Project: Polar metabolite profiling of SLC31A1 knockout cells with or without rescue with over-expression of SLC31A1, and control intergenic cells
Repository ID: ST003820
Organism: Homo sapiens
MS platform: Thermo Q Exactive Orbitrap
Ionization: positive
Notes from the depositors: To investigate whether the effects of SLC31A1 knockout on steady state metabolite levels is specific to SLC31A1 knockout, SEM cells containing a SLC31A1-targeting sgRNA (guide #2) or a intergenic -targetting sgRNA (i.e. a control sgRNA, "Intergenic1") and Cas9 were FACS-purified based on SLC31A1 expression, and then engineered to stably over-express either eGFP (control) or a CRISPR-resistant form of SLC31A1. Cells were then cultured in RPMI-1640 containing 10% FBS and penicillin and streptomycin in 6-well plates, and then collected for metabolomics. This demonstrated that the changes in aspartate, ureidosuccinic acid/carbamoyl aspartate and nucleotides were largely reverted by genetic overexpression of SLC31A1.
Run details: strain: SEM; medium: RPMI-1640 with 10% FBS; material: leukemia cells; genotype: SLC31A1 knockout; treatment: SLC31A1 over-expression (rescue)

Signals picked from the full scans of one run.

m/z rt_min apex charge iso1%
348.722 1.97 2.4e6 - -
299.233 1.97 1.7e6 - -
496.304 2.00 3.7e6 2 57
243.109 2.00 2.9e6 - -
245.124 2.00 2.1e6 - -
202.118 2.00 1.9e6 - -
425.262 2.02 2.7e6 - -
297.130 2.02 2.6e6 - -
361.182 2.02 2.4e6 - -
329.156 2.02 2.1e6 - -
213.098 2.05 2.7e6 - -
401.349 2.05 2.4e6 - -
240.144 2.05 1.9e6 - -
754.443 2.05 1.5e6 - -
76.175 2.07 2.9e6 - -
415.254 2.07 2.6e6 - -
111.080 2.07 2.4e6 - -
430.265 2.07 2.3e6 - -
303.191 2.07 2.1e6 - -
223.117 2.07 2.0e6 - -
85.823 2.07 1.9e6 - -
76.174 2.07 1.8e6 - -
329.280 2.10 3.8e6 - -
343.463 2.10 2.1e6 - -
99.055 2.10 1.4e6 - -
622.365 2.13 3.9e6 - -
459.068 2.13 3.8e6 - -
384.223 2.13 3.2e6 - -
474.291 2.13 3.0e6 - -
666.391 2.13 3.0e6 - -
343.260 2.13 2.9e6 - -
381.251 2.13 2.2e6 - -
492.303 2.13 2.1e6 - -
387.322 2.13 1.8e6 - -
193.143 2.13 1.8e6 - -
418.265 2.13 1.8e6 - -
840.010 2.13 1.6e6 - -
126.066 2.13 1.4e6 - -
369.163 2.13 1.4e6 - -
459.379 2.13 1.3e6 - -
